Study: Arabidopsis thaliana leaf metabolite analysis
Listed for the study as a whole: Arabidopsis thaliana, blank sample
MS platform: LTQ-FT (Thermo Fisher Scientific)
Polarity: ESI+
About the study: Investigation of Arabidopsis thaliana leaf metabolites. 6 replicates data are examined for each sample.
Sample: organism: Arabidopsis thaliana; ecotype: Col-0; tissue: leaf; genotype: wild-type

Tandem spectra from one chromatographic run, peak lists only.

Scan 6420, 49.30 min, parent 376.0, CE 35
308.0 : 100; 309.0 : 12

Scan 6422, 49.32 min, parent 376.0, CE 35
307.9 : 100; 308.9 : 12

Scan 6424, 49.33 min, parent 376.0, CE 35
308.0 : 100; 309.0 : 11

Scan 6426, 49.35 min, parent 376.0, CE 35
307.9 : 100; 309.0 : 11

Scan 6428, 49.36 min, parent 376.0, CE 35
308.0 : 100; 309.1 : 11

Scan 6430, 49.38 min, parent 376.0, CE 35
307.9 : 100; 308.9 : 13

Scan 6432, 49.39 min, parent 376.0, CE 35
307.9 : 100; 309.0 : 11

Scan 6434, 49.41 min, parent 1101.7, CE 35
485.2 : 7; 486.2 : 10; 607.3 : 8; 647.2 : 15; 648.4 : 8; 665.3 : 100; 666.2 : 20; 834.2 : 4; 891.5 : 5; 892.4 : 11;
1043.5 : 32; 1044.5 : 9; 1083.5 : 23; 1084.6 : 8

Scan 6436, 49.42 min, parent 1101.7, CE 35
485.3 : 11; 486.2 : 9; 607.3 : 9; 632.3 : 6; 647.2 : 17; 648.3 : 5; 665.3 : 100; 666.3 : 19; 891.4 : 6; 892.4 : 12;
1043.5 : 26; 1044.4 : 7; 1083.6 : 29; 1084.7 : 9

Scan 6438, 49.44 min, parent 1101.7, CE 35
485.2 : 11; 486.2 : 9; 607.3 : 9; 632.3 : 6; 647.3 : 18; 648.4 : 6; 665.3 : 100; 666.2 : 23; 891.6 : 5; 892.4 : 12;
1043.4 : 34; 1044.6 : 6; 1083.6 : 25; 1084.6 : 10

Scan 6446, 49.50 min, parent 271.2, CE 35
133.4 : 8; 169.2 : 15; 176.0 : 13; 204.1 : 26; 206.0 : 24; 219.1 : 18; 229.1 : 19; 229.9 : 13; 231.0 : 14; 242.1 : 100;
244.1 : 23; 253.4 : 14; 254.4 : 14; 271.3 : 44

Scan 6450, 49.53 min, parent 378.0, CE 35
307.9 : 13; 309.2 : 23; 310.0 : 100; 311.0 : 11

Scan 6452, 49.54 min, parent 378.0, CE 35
307.9 : 9; 309.2 : 25; 310.0 : 100; 311.1 : 14

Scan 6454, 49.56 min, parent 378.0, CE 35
308.0 : 14; 309.2 : 24; 310.0 : 100; 311.1 : 12

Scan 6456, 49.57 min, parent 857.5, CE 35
347.2 : 2; 505.3 : 33; 506.3 : 9; 533.3 : 87; 534.3 : 21; 565.2 : 100; 566.3 : 25; 645.0 : 3; 695.4 : 3; 797.3 : 29;
798.4 : 11; 837.7 : 4; 838.6 : 3; 840.2 : 3

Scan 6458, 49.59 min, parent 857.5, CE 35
505.3 : 38; 506.3 : 8; 533.2 : 93; 534.3 : 27; 565.3 : 100; 566.3 : 19; 645.5 : 3; 695.4 : 5; 797.4 : 27; 798.5 : 13;
837.2 : 4; 838.0 : 6; 838.9 : 3

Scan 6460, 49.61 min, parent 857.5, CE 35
347.3 : 2; 505.2 : 32; 506.4 : 8; 533.2 : 86; 534.3 : 26; 565.3 : 100; 566.3 : 22; 695.3 : 4; 797.4 : 31; 798.5 : 11;
837.7 : 3; 838.5 : 4

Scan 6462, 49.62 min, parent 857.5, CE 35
505.2 : 32; 506.3 : 6; 533.2 : 80; 534.3 : 23; 565.2 : 100; 566.2 : 27; 695.4 : 3; 797.4 : 24; 798.4 : 13; 837.5 : 5;
838.6 : 4

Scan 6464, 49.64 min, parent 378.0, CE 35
308.0 : 15; 309.0 : 13; 310.0 : 100; 311.0 : 11

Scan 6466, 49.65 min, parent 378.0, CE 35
308.0 : 8; 309.2 : 21; 310.0 : 100; 311.0 : 12

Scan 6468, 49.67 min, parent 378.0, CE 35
308.0 : 19; 309.2 : 23; 310.0 : 100; 311.0 : 13

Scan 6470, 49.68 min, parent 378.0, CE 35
308.0 : 9; 309.1 : 20; 310.0 : 100; 311.0 : 11

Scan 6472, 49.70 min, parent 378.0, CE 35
308.0 : 13; 309.2 : 28; 310.0 : 100; 311.1 : 13

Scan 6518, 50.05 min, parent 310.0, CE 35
175.1 : 9; 180.2 : 4; 202.1 : 30; 208.2 : 9; 209.2 : 12; 216.1 : 2; 223.0 : 3; 238.1 : 4; 244.0 : 98; 245.1 : 30;
266.0 : 62; 267.0 : 6; 280.0 : 100; 281.0 : 13

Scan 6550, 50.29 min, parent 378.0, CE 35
307.9 : 9; 309.2 : 25; 310.0 : 100; 311.0 : 10

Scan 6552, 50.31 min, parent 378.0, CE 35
307.9 : 8; 309.1 : 20; 310.0 : 100; 311.1 : 11

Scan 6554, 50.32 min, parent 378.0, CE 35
308.0 : 10; 309.2 : 25; 310.0 : 100; 311.1 : 12

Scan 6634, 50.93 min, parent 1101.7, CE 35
485.2 : 17; 486.1 : 12; 598.3 : 4; 607.2 : 9; 632.2 : 7; 647.3 : 17; 665.3 : 100; 666.4 : 26; 891.3 : 5; 892.4 : 12;
1043.4 : 35; 1044.6 : 9; 1083.5 : 24; 1084.5 : 9

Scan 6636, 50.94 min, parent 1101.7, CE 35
485.3 : 10; 486.3 : 8; 607.2 : 8; 632.3 : 6; 647.3 : 20; 648.3 : 5; 665.3 : 100; 666.3 : 17; 834.3 : 5; 892.4 : 11;
1043.4 : 29; 1044.6 : 6; 1083.6 : 23; 1084.6 : 12

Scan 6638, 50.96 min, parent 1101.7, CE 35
485.3 : 11; 486.2 : 10; 607.2 : 12; 647.2 : 21; 648.3 : 10; 665.3 : 100; 666.3 : 38; 834.4 : 6; 892.4 : 12; 893.4 : 7;
1043.4 : 31; 1044.4 : 18; 1083.5 : 24; 1084.6 : 15

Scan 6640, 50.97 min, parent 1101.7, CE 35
339.2 : 5; 485.3 : 11; 486.3 : 9; 607.3 : 7; 647.2 : 23; 665.2 : 100; 666.3 : 25; 834.2 : 8; 859.1 : 5; 892.4 : 11;
1043.4 : 33; 1044.6 : 7; 1083.5 : 22; 1084.7 : 11

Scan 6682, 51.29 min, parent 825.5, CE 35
533.2 : 100; 534.3 : 20

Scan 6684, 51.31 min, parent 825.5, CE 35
533.2 : 100; 534.3 : 25

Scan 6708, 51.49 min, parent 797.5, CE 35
519.3 : 100; 520.3 : 21

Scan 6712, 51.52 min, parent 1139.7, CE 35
1010.5 : 5; 1011.6 : 2; 1053.6 : 3; 1079.7 : 4; 1081.5 : 100; 1082.6 : 56; 1083.6 : 7; 1111.6 : 3; 1121.6 : 39; 1122.5 : 22;
1123.7 : 3

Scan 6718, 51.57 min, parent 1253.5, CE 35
448.2 : 4; 609.3 : 100; 829.7 : 2; 865.6 : 7; 1215.8 : 3

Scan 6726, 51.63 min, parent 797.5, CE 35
519.3 : 100; 520.3 : 28

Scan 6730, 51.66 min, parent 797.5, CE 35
519.3 : 100; 520.3 : 22

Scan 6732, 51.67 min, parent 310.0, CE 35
175.1 : 10; 180.1 : 3; 202.0 : 35; 208.1 : 6; 209.1 : 13; 216.1 : 3; 223.0 : 3; 238.0 : 4; 244.0 : 100; 245.1 : 23;
265.9 : 63; 267.0 : 7; 280.0 : 100; 281.0 : 14

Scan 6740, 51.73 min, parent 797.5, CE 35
519.2 : 100; 520.4 : 24

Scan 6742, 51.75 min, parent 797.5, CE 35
519.3 : 100; 520.3 : 24

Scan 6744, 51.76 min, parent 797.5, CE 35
519.3 : 100; 520.4 : 26

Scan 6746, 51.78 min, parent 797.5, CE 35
519.3 : 100; 520.3 : 24

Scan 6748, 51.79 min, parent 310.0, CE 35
175.1 : 11; 180.0 : 4; 202.0 : 32; 208.1 : 8; 209.1 : 12; 216.1 : 3; 222.9 : 3; 238.0 : 4; 244.0 : 92; 245.0 : 27;
265.9 : 68; 267.0 : 5; 280.0 : 100; 281.0 : 12

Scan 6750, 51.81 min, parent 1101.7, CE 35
485.2 : 13; 486.2 : 9; 607.3 : 10; 632.5 : 6; 647.2 : 20; 648.4 : 6; 665.2 : 100; 666.4 : 24; 891.5 : 6; 892.4 : 14;
1043.4 : 35; 1044.4 : 8; 1083.5 : 22; 1084.6 : 13

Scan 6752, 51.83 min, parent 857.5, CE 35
533.3 : 100; 534.4 : 23; 565.3 : 87; 566.3 : 20; 797.5 : 5; 798.4 : 2

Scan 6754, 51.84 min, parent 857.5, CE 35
533.3 : 100; 534.3 : 27; 565.3 : 90; 566.3 : 30; 695.4 : 2; 797.6 : 4; 798.5 : 3; 837.5 : 2

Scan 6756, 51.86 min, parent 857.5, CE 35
533.3 : 100; 534.3 : 21; 565.3 : 94; 566.3 : 23; 695.5 : 3; 797.4 : 3; 837.6 : 4

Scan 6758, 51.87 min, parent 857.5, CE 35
533.2 : 100; 534.2 : 23; 565.2 : 95; 566.3 : 24; 695.5 : 2; 797.5 : 3; 837.6 : 2

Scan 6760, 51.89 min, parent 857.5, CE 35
533.3 : 89; 534.2 : 27; 565.3 : 100; 566.3 : 23; 797.4 : 3; 840.4 : 2

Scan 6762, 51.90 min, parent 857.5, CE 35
533.3 : 100; 534.3 : 22; 565.2 : 99; 566.3 : 22; 695.5 : 2; 797.5 : 4; 837.7 : 4; 838.4 : 3

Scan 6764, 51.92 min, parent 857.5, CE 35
533.2 : 90; 534.3 : 21; 565.2 : 100; 566.3 : 25; 695.5 : 3

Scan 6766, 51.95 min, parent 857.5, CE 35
533.3 : 78; 534.3 : 18; 565.3 : 100; 566.3 : 26; 797.4 : 4; 837.9 : 3

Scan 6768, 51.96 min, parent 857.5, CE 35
533.2 : 87; 534.2 : 22; 565.3 : 100; 566.3 : 26; 797.5 : 4; 837.3 : 4; 838.3 : 3

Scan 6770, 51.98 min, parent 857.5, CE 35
533.3 : 81; 534.3 : 17; 565.3 : 100; 566.3 : 23; 695.4 : 2; 797.5 : 4; 825.5 : 2; 837.6 : 4

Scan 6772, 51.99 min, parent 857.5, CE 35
533.3 : 76; 534.3 : 18; 565.3 : 100; 566.3 : 26; 695.4 : 3; 797.5 : 4; 798.5 : 3; 837.5 : 5

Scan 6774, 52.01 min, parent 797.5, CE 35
519.3 : 100; 520.3 : 26

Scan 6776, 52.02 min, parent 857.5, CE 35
533.3 : 79; 534.3 : 14; 565.3 : 100; 566.3 : 24; 695.5 : 3; 797.5 : 11; 798.6 : 3; 837.2 : 3; 838.0 : 4

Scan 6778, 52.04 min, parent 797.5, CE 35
519.3 : 100; 520.4 : 27

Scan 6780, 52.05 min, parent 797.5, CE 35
519.3 : 100; 520.3 : 25

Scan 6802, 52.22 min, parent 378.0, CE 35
308.0 : 24; 309.2 : 20; 310.0 : 100; 311.1 : 12

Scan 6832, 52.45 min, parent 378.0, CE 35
308.0 : 9; 309.2 : 20; 310.0 : 100; 311.0 : 13

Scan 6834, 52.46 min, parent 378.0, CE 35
308.0 : 8; 309.1 : 17; 309.9 : 100; 311.0 : 12

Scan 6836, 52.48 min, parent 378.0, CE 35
308.0 : 12; 309.2 : 26; 310.0 : 100; 311.1 : 12

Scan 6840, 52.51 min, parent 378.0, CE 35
307.9 : 8; 309.2 : 27; 310.0 : 100; 311.1 : 12

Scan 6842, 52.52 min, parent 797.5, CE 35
519.3 : 100; 520.2 : 24

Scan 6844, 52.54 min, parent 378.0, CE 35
308.0 : 22; 309.2 : 20; 310.0 : 100; 311.0 : 10

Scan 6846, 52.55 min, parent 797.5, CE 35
519.4 : 100; 520.4 : 20

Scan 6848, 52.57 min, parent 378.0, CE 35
308.0 : 16; 309.2 : 19; 310.0 : 100; 311.1 : 11

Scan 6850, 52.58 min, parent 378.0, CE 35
307.9 : 18; 309.2 : 29; 310.0 : 100; 311.1 : 13

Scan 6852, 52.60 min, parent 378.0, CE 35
308.0 : 12; 309.2 : 27; 310.0 : 100; 311.1 : 12

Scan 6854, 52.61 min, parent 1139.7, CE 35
1010.4 : 4; 1079.5 : 6; 1080.9 : 10; 1081.6 : 100; 1082.6 : 63; 1083.6 : 4; 1111.7 : 3; 1112.6 : 2; 1121.6 : 41; 1122.7 : 26;
1123.8 : 2

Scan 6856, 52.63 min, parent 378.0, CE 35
308.0 : 7; 309.0 : 14; 310.0 : 100; 311.0 : 11

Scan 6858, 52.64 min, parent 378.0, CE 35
308.0 : 10; 309.2 : 22; 310.0 : 100; 311.0 : 12

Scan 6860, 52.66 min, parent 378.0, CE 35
308.0 : 13; 309.2 : 22; 310.0 : 100; 311.1 : 12

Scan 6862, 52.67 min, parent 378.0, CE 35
308.0 : 13; 309.2 : 22; 310.0 : 100; 311.0 : 12

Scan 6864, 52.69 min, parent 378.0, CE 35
308.0 : 11; 309.2 : 21; 310.0 : 100; 311.1 : 13

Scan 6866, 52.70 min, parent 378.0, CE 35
308.0 : 18; 309.2 : 23; 310.0 : 100; 311.0 : 13

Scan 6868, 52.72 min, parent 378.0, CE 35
308.0 : 15; 309.2 : 23; 310.0 : 100; 311.0 : 11

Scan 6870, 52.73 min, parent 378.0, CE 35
308.0 : 14; 309.2 : 25; 310.0 : 100; 311.1 : 12

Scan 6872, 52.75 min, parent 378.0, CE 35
308.0 : 13; 309.2 : 22; 310.0 : 100; 311.0 : 12

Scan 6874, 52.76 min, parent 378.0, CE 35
308.0 : 9; 309.0 : 15; 309.9 : 100; 311.0 : 13

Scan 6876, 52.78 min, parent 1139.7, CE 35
1010.6 : 4; 1011.7 : 2; 1053.6 : 4; 1079.6 : 7; 1080.9 : 13; 1081.6 : 100; 1082.6 : 60; 1083.8 : 5; 1111.9 : 4; 1121.6 : 40;
1122.6 : 25

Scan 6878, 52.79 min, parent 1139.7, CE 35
1010.5 : 5; 1011.7 : 3; 1053.6 : 3; 1079.7 : 6; 1080.9 : 10; 1081.6 : 100; 1082.6 : 61; 1083.7 : 3; 1111.7 : 3; 1119.5 : 2;
1121.6 : 41; 1122.7 : 26

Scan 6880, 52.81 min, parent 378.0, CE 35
307.9 : 10; 309.0 : 14; 309.9 : 100; 311.0 : 13

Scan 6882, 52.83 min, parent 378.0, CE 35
307.9 : 13; 309.2 : 28; 310.0 : 100; 311.0 : 13

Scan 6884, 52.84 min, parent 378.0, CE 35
308.0 : 17; 309.0 : 14; 310.0 : 100; 311.1 : 11

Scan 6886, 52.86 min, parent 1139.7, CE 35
1010.5 : 4; 1053.6 : 3; 1054.6 : 2; 1081.5 : 100; 1082.6 : 58; 1083.6 : 24; 1084.7 : 3; 1111.9 : 4; 1121.6 : 38; 1122.5 : 23;
1123.6 : 9

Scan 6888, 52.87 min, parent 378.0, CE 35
308.0 : 11; 309.2 : 20; 310.0 : 100; 311.0 : 12

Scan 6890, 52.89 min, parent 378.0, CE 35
308.0 : 7; 309.2 : 26; 310.0 : 100; 311.1 : 12

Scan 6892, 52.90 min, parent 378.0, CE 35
308.0 : 12; 309.2 : 21; 310.0 : 100; 311.0 : 12
